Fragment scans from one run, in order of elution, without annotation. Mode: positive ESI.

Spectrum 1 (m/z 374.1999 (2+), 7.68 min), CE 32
msms = [(70.065, 9), (110.071, 5), (112.086, 4), (175.118, 8), (229.127, 4), (268.127, 4), (304.159, 4), (358.166, 5), (365.195, 8), (374.198, 100)]

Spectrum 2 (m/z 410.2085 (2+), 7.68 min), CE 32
msms = [(84.045, 18), (84.081, 16), (86.097, 100), (110.072, 42), (132.103, 58), (136.077, 12), (364.247, 15), (366.207, 28), (378.266, 23), (392.241, 53)]

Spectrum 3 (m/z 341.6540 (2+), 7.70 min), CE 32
msms = [(107.049, 60), (201.587, 13), (254.613, 53), (310.655, 100), (311.155, 33), (319.657, 12), (326.155, 54), (333.140, 13), (341.655, 40), (402.171, 11)]

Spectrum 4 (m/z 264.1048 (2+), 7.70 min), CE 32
msms = [(76.039, 22), (86.096, 88), (110.071, 49), (206.590, 36), (213.107, 22), (215.597, 35), (246.139, 39), (255.143, 100), (255.646, 20), (414.114, 27)]

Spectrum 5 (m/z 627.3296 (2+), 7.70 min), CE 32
msms = [(98.097, 25), (110.072, 46), (112.112, 93), (211.181, 100), (239.175, 38), (627.330, 49), (751.045, 41), (751.376, 36), (756.716, 33), (757.051, 37)]

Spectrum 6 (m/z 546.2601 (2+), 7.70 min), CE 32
msms = [(84.081, 30), (86.097, 73), (87.056, 35), (110.072, 70), (120.081, 100), (129.102, 37), (201.124, 53), (399.196, 39), (444.286, 53), (537.815, 85)]

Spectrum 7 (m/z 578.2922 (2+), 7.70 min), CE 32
msms = [(84.044, 37), (84.081, 32), (86.096, 61), (101.071, 17), (110.072, 100), (120.080, 16), (129.102, 34), (136.076, 20), (334.238, 22), (505.327, 21)]

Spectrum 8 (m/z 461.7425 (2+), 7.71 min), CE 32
msms = [(74.060, 43), (84.045, 38), (110.071, 53), (140.072, 32), (203.103, 80), (231.100, 44), (425.222, 46), (452.740, 36), (461.741, 51), (692.388, 100)]

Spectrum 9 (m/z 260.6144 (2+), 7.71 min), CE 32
msms = [(84.081, 25), (129.102, 26), (168.924, 17), (203.939, 22), (213.960, 21), (229.015, 18), (231.970, 16), (247.026, 100), (251.608, 20), (260.612, 16)]

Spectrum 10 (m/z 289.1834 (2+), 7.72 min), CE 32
msms = [(84.081, 100), (257.179, 10), (259.155, 9), (271.171, 10), (271.676, 14), (280.178, 61), (280.683, 24), (289.183, 41), (316.224, 13), (430.267, 11)]

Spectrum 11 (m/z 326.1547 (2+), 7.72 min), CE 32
msms = [(84.044, 8), (84.081, 8), (86.096, 35), (260.607, 12), (317.150, 8), (317.643, 7), (326.154, 100), (346.108, 5), (410.122, 5), (538.221, 6)]

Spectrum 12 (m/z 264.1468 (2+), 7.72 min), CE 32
msms = [(81.070, 21), (109.065, 12), (110.071, 47), (156.077, 25), (213.108, 21), (232.139, 24), (241.145, 12), (246.140, 25), (255.142, 100), (255.643, 25)]

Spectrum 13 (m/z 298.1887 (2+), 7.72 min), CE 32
msms = [(87.055, 51), (227.656, 38), (236.661, 52), (245.669, 31), (250.659, 27), (259.665, 23), (282.053, 20), (300.062, 100), (435.320, 34), (481.325, 42)]

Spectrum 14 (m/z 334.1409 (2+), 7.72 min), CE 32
msms = [(84.045, 33), (84.081, 23), (86.096, 100), (132.102, 22), (197.129, 44), (284.070, 17), (294.055, 15), (312.064, 53), (325.136, 14), (334.142, 67)]

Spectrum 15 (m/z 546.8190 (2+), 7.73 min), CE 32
msms = [(84.081, 17), (86.097, 28), (87.055, 13), (110.071, 23), (120.081, 16), (129.103, 21), (444.285, 31), (537.814, 47), (538.312, 24), (546.818, 100)]

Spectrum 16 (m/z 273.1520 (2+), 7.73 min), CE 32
msms = [(110.071, 33), (156.077, 25), (202.910, 40), (218.868, 29), (220.882, 23), (232.141, 26), (255.140, 79), (258.902, 71), (264.149, 100), (264.658, 45)]

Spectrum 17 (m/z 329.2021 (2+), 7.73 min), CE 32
msms = [(90.259, 10), (98.984, 42), (110.072, 100), (111.075, 13), (116.311, 11), (136.075, 12), (156.078, 51), (302.793, 19), (474.331, 18), (502.327, 21)]

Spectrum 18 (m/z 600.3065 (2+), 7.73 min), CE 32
msms = [(84.044, 48), (84.081, 38), (86.096, 81), (110.071, 100), (120.081, 53), (129.102, 60), (136.075, 40), (591.301, 48), (591.800, 23), (600.311, 53)]

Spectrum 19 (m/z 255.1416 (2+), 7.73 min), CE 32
msms = [(81.070, 25), (110.071, 42), (156.078, 16), (164.077, 23), (213.108, 23), (232.138, 30), (240.937, 17), (241.038, 19), (246.137, 41), (255.145, 100)]

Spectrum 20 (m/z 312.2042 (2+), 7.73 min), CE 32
msms = [(87.055, 36), (227.675, 53), (228.177, 19), (233.165, 18), (241.675, 47), (242.172, 17), (255.670, 18), (281.053, 25), (299.063, 100), (509.351, 26)]

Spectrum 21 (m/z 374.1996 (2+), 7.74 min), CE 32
msms = [(70.065, 9), (81.069, 3), (112.086, 5), (175.118, 6), (229.128, 3), (268.124, 3), (304.160, 3), (358.168, 4), (365.196, 6), (374.199, 100)]

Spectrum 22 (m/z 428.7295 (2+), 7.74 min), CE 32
msms = [(72.081, 100), (113.071, 29), (195.112, 17), (212.139, 81), (240.134, 32), (274.187, 30), (398.697, 28), (403.230, 87), (518.259, 33), (617.324, 45)]

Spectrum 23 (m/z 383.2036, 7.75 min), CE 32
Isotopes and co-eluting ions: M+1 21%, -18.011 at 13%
msms = [(84.081, 1), (86.096, 1), (110.071, 2), (365.186, 1), (383.204, 100)]

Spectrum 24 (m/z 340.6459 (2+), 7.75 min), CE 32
msms = [(70.065, 12), (84.045, 10), (107.049, 43), (116.071, 100), (197.129, 17), (253.605, 18), (309.646, 67), (310.146, 23), (332.131, 10), (340.642, 20)]

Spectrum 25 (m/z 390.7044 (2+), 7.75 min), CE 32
msms = [(72.081, 16), (84.045, 56), (86.096, 14), (101.072, 14), (102.055, 15), (130.050, 45), (149.023, 100), (501.293, 16), (519.302, 23), (616.319, 12)]

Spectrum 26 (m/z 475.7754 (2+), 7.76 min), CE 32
msms = [(84.044, 32), (84.081, 44), (86.097, 42), (110.071, 50), (129.103, 79), (230.151, 26), (432.235, 100), (466.768, 62), (467.270, 25), (475.775, 59)]

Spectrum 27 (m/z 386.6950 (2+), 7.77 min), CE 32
msms = [(84.044, 100), (86.097, 76), (101.071, 33), (129.066, 14), (132.102, 46), (197.129, 46), (241.119, 22), (243.133, 29), (257.119, 14), (298.140, 26)]

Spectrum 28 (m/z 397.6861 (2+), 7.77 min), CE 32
msms = [(84.045, 21), (86.096, 100), (132.102, 21), (156.102, 27), (197.129, 14), (213.124, 14), (319.149, 14), (375.691, 29), (554.251, 17), (637.290, 17)]

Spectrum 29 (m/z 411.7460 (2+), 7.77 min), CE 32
msms = [(74.060, 100), (84.044, 48), (86.096, 43), (132.102, 27), (140.071, 30), (203.103, 85), (231.098, 39), (411.746, 35), (592.396, 88), (721.440, 29)]

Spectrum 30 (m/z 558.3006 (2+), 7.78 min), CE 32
msms = [(84.044, 10), (86.096, 25), (87.055, 14), (101.071, 11), (110.071, 10), (133.061, 100), (185.165, 13), (187.071, 32), (204.098, 45), (813.439, 10)]

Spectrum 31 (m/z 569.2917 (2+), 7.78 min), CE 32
msms = [(84.044, 29), (86.096, 100), (101.071, 36), (110.072, 39), (133.061, 39), (185.165, 99), (213.160, 40), (454.213, 32), (797.367, 39), (925.424, 42)]

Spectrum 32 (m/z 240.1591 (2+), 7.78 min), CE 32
msms = [(83.086, 51), (84.081, 60), (93.070, 58), (111.080, 45), (129.091, 32), (222.149, 46), (226.045, 33), (307.236, 39), (333.216, 33), (351.229, 100)]

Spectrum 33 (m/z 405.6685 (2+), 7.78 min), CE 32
msms = [(86.097, 29), (225.095, 24), (240.100, 25), (304.621, 38), (318.128, 12), (318.619, 23), (327.132, 100), (327.633, 24), (383.674, 99), (384.176, 30)]

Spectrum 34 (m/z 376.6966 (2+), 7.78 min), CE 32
msms = [(84.044, 21), (86.096, 100), (110.072, 60), (116.071, 27), (156.077, 66), (215.590, 44), (216.088, 33), (236.594, 61), (367.688, 25), (376.695, 25)]

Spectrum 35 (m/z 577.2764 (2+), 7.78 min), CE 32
msms = [(84.081, 29), (86.096, 36), (98.097, 58), (110.071, 100), (197.165, 40), (555.283, 88), (555.787, 37), (566.561, 26), (566.786, 30), (568.762, 48)]

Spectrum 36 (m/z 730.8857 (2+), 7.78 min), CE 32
msms = [(110.072, 25), (129.102, 10), (136.075, 16), (186.124, 27), (214.119, 10), (442.270, 14), (488.274, 11), (721.884, 56), (722.372, 32), (730.890, 100)]

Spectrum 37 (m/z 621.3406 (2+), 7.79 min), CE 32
msms = [(102.055, 10), (129.102, 100), (130.050, 12), (147.077, 16), (186.124, 15), (197.129, 8), (234.108, 13), (240.134, 15), (595.346, 5), (621.341, 61)]

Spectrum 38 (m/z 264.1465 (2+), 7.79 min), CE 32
msms = [(81.070, 24), (110.071, 49), (156.077, 30), (213.111, 22), (232.138, 35), (241.144, 14), (246.141, 25), (255.142, 100), (255.643, 25), (264.148, 49)]

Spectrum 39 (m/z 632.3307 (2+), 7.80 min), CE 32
msms = [(102.055, 4), (129.102, 22), (130.050, 4), (147.077, 5), (197.129, 5), (240.134, 6), (441.206, 4), (632.332, 100), (669.317, 6), (782.405, 7)]

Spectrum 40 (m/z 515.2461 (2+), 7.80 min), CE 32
msms = [(72.081, 100), (187.108, 14), (212.140, 21), (239.102, 16), (240.135, 13), (256.128, 39), (284.124, 19), (532.273, 49), (647.300, 37), (746.369, 37)]

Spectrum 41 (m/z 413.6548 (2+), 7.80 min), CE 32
msms = [(84.045, 35), (86.097, 100), (197.130, 18), (233.081, 33), (239.082, 22), (247.080, 17), (262.087, 20), (301.143, 27), (326.115, 21), (395.264, 20)]

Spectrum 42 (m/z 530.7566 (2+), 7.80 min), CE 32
msms = [(84.044, 88), (86.097, 95), (110.071, 100), (129.102, 69), (188.071, 55), (200.104, 48), (228.097, 79), (522.246, 54), (603.327, 46), (833.412, 59)]

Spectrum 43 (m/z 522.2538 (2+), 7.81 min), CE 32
msms = [(201.123, 29), (212.140, 54), (239.102, 31), (240.135, 38), (256.129, 77), (284.124, 42), (532.273, 56), (661.315, 78), (760.384, 100), (761.387, 28)]

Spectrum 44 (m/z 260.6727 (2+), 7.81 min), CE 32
msms = [(84.081, 43), (129.102, 22), (191.147, 30), (213.960, 20), (219.660, 50), (228.666, 80), (229.168, 25), (242.661, 41), (251.666, 100), (252.169, 30)]

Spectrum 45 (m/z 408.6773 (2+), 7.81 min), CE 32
msms = [(81.070, 27), (84.044, 27), (86.096, 38), (165.078, 28), (166.087, 46), (173.129, 26), (292.154, 100), (338.132, 57), (390.229, 72), (750.374, 28)]

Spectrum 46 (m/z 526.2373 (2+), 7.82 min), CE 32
msms = [(212.140, 6), (439.721, 11), (476.210, 6), (504.243, 100), (504.743, 37), (526.234, 5), (532.273, 8)]

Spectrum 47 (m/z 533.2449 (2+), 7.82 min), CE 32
msms = [(212.140, 7), (240.135, 5), (446.729, 13), (447.229, 4), (511.251, 100), (511.751, 45), (512.225, 4)]

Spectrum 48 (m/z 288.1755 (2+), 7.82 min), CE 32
msms = [(87.055, 34), (99.008, 17), (209.132, 19), (217.644, 43), (218.146, 13), (226.649, 100), (227.149, 26), (249.651, 51), (250.152, 15), (461.299, 27)]

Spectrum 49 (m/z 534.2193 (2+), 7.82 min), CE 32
msms = [(212.139, 9), (240.134, 6), (353.165, 15), (374.177, 13), (433.202, 7), (447.230, 11), (447.710, 10), (511.752, 100), (512.235, 69), (512.729, 24)]

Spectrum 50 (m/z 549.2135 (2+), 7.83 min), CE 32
msms = [(197.129, 25), (332.132, 25), (433.204, 55), (470.181, 26), (475.692, 24), (497.203, 23), (518.211, 23), (526.722, 31), (527.219, 100), (527.719, 39)]

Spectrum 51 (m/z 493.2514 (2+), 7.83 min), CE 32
msms = [(72.081, 100), (88.040, 17), (113.071, 30), (187.108, 17), (211.107, 18), (212.140, 91), (240.135, 45), (532.273, 76), (647.300, 54), (746.369, 55)]

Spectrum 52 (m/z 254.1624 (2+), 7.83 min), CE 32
msms = [(55.055, 11), (83.086, 28), (93.070, 37), (111.080, 33), (114.103, 100), (129.091, 21), (245.159, 11), (254.166, 14), (276.196, 54), (335.244, 60)]

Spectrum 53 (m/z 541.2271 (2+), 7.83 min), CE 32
msms = [(338.652, 16), (360.173, 56), (360.674, 17), (381.186, 40), (381.685, 14), (433.204, 38), (454.712, 17), (510.227, 14), (519.233, 100), (519.731, 40)]

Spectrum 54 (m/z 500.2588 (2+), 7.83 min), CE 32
msms = [(72.081, 99), (113.071, 33), (201.124, 17), (211.108, 16), (212.140, 100), (240.134, 51), (532.274, 37), (661.315, 50), (760.384, 72), (761.389, 22)]

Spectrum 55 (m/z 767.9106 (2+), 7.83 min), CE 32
msms = [(110.072, 68), (120.081, 30), (129.102, 65), (136.076, 100), (226.118, 23), (235.145, 78), (263.139, 54), (460.250, 26), (723.414, 26), (767.917, 27)]

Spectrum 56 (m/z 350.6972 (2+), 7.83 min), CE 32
msms = [(84.045, 36), (84.081, 36), (86.097, 68), (126.092, 32), (129.103, 100), (154.050, 44), (234.149, 42), (240.134, 44), (249.123, 37), (332.224, 49)]

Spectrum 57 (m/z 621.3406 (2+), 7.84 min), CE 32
msms = [(102.055, 6), (129.102, 63), (130.050, 9), (147.076, 10), (186.124, 10), (234.108, 10), (240.133, 12), (419.229, 6), (595.349, 7), (621.340, 100)]

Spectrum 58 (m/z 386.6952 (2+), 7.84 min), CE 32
msms = [(72.081, 24), (84.045, 100), (86.096, 92), (87.055, 34), (101.071, 26), (110.072, 28), (132.103, 39), (156.103, 88), (197.128, 43), (257.121, 24)]

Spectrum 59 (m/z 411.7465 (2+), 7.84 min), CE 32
msms = [(74.060, 39), (84.081, 35), (86.097, 100), (110.071, 28), (132.102, 22), (203.102, 34), (393.226, 70), (403.235, 22), (411.746, 83), (594.411, 34)]

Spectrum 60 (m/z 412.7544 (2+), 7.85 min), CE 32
msms = [(74.060, 100), (84.044, 46), (86.096, 54), (132.102, 30), (140.071, 29), (203.103, 83), (231.098, 36), (412.754, 52), (594.412, 91), (723.456, 28)]

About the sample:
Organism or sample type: Homo sapiens
Mass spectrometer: Thermo Q Exactive HF-X Orbitrap
Material: seminal plasma
Clinical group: low semen quality
Birth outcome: Not-live birth
Sample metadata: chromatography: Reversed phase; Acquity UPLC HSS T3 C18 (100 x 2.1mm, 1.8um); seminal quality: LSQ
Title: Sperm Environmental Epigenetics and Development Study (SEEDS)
